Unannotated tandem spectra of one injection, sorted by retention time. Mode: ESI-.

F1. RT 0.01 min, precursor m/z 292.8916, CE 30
[(232.9244 16); (274.8809 100); (292.8914 24)]

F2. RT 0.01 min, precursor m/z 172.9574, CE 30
[(154.9465 100); (172.9571 18)]

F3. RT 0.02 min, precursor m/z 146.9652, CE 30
[(61.9872 100)]

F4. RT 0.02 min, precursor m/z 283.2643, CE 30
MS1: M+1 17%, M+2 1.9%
[(282.9561 1); (283.1105 1); (283.2640 100)]

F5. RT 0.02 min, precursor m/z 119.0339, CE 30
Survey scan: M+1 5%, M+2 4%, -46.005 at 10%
[(61.9873 22); (79.9563 100)]

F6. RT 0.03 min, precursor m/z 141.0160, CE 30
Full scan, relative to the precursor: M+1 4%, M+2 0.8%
[(59.0127 100)]

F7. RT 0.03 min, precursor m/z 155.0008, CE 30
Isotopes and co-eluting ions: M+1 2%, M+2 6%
[(59.0127 100)]

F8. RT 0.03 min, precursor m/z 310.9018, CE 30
[(274.8806 100); (292.8912 58)]

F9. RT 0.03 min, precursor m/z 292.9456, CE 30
[(232.9243 15); (274.8807 100)]

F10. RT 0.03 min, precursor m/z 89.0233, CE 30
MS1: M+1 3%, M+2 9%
[(60.9919 1); (62.0025 1); (71.0127 2); (87.0077 1); (89.0233 100)]

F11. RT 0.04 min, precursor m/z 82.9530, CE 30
[(66.9581 4); (82.9531 100)]

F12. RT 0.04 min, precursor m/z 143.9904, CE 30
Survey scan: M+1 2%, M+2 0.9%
[(61.9872 100)]

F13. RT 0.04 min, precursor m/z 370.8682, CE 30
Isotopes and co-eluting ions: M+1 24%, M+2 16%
[(274.8804 2); (292.8910 2); (352.8576 20); (370.8683 100)]

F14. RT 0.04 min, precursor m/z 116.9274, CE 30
[(73.0285 1); (99.9247 10); (116.9275 100)]

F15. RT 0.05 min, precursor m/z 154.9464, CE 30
[(59.0127 100); (154.9464 36)]

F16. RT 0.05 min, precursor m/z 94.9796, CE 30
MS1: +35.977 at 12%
[(76.9690 100); (79.9563 4); (94.9796 59)]

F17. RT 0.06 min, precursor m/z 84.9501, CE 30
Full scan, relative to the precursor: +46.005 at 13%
[(57.9923 1); (68.9552 3); (84.9501 100)]

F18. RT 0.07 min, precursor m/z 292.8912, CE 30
[(232.9243 16); (274.8807 100); (292.8913 24)]

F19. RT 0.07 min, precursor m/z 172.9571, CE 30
[(154.9465 100); (172.9572 14)]

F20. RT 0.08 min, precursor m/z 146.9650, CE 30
[(61.9872 100)]

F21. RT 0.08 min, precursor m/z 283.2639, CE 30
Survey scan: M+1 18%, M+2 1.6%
[(283.1102 1); (283.2640 100)]

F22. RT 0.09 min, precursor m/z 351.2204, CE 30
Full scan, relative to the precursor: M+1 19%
[(255.2327 100); (269.2120 6); (269.2486 10); (274.8808 19); (292.8913 15); (314.8737 6); (332.8445 12)]

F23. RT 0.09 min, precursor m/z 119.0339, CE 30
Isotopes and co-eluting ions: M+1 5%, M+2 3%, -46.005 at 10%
[(61.9872 21); (79.9563 100); (94.0287 4)]

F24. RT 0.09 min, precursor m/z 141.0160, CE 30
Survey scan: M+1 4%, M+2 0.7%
[(59.0127 100)]

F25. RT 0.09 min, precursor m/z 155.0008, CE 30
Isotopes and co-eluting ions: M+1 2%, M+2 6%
[(59.0127 100)]

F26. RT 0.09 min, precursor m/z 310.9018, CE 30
[(274.8808 100); (292.8913 54)]

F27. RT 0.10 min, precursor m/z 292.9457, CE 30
[(232.9244 14); (274.8808 100)]

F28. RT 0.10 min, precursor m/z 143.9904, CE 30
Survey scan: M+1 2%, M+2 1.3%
[(61.9873 100)]

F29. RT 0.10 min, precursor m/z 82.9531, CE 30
[(66.9581 3); (82.9530 100)]

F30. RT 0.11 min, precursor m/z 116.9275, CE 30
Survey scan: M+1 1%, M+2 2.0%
[(99.9247 10); (116.9275 100)]

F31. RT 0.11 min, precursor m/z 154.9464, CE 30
[(59.0127 100); (154.9465 39)]

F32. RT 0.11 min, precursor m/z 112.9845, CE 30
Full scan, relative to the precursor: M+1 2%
[(68.9946 100); (112.9845 9)]

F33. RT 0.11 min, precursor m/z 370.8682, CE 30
[(274.8805 2); (292.8914 2); (352.8578 24); (370.8684 100)]

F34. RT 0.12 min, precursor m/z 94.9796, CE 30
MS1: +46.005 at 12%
[(76.9690 100); (79.9564 4); (94.9797 60)]

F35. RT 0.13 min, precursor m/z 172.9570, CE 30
[(154.9465 100); (172.9571 14)]

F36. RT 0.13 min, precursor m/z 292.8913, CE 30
[(232.9243 15); (274.8807 100); (292.8912 24)]

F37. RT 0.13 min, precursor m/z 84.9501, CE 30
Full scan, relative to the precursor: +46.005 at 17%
[(57.9923 1); (68.9552 3); (84.9501 100)]

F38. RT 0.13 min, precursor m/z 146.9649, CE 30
[(61.9872 100)]

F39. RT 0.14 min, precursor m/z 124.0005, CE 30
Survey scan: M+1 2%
[(79.9562 100)]

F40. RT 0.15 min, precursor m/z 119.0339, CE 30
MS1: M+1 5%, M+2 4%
[(61.9873 22); (79.9564 100)]

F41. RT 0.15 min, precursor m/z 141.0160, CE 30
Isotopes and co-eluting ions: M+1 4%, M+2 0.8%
[(59.0127 100); (141.0199 11)]

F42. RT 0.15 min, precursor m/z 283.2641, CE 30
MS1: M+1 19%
[(282.9559 1); (283.1105 1); (283.2642 100)]

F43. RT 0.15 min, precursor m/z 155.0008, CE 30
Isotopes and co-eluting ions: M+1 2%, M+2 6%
[(59.0127 100)]

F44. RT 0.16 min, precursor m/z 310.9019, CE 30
[(274.8807 100); (292.8913 59)]

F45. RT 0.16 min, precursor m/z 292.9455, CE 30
[(232.9243 15); (274.8807 100)]

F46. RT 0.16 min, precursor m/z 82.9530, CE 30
[(66.9581 3); (82.9530 100)]

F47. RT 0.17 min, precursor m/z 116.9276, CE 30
[(99.9247 11); (116.9275 100)]

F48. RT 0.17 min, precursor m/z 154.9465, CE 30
[(59.0127 100); (154.9464 36)]

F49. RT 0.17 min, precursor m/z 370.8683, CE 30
[(274.8804 2); (292.8911 2); (352.8576 20); (370.8683 100)]

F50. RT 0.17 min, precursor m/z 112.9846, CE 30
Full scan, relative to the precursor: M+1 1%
[(68.9947 100); (112.9845 8)]

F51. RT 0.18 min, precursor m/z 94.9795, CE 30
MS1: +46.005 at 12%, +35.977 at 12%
[(76.9689 100); (79.9562 4); (94.9796 54)]

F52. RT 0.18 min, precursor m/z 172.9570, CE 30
[(154.9465 100); (172.9571 13)]

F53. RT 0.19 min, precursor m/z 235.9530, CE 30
[(59.0128 20); (61.9873 100); (217.9090 16)]

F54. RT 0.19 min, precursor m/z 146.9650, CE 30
[(61.9872 100)]

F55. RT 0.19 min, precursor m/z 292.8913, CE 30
[(232.9243 16); (274.8807 100); (292.8912 24)]

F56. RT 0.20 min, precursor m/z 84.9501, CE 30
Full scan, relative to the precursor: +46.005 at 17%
[(68.9552 3); (84.9502 100)]

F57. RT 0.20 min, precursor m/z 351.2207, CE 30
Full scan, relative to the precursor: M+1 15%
[(255.2327 100); (269.2120 6); (269.2485 9); (274.8806 20); (292.8914 17); (314.8733 7); (332.8441 10)]

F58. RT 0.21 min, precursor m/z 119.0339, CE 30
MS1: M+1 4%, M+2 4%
[(61.9872 17); (79.9563 100); (93.0334 4); (94.0287 5)]

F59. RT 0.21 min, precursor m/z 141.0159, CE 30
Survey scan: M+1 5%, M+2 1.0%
[(59.0127 100)]

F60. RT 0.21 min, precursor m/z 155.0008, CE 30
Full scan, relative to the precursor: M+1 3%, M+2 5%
[(59.0127 100)]

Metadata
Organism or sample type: Mus musculus
Instrument: Thermo Q Exactive HF-X Orbitrap
Run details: treatment: fed (control); method: HILIC negative mode; extract: acetonitrile/methanol/water 4/4/2; material: Liver; genotype: wild type; chromatography: HILIC; Merck ZIC-HILIC (2.1x100 mm, 3.5 μm)
Study: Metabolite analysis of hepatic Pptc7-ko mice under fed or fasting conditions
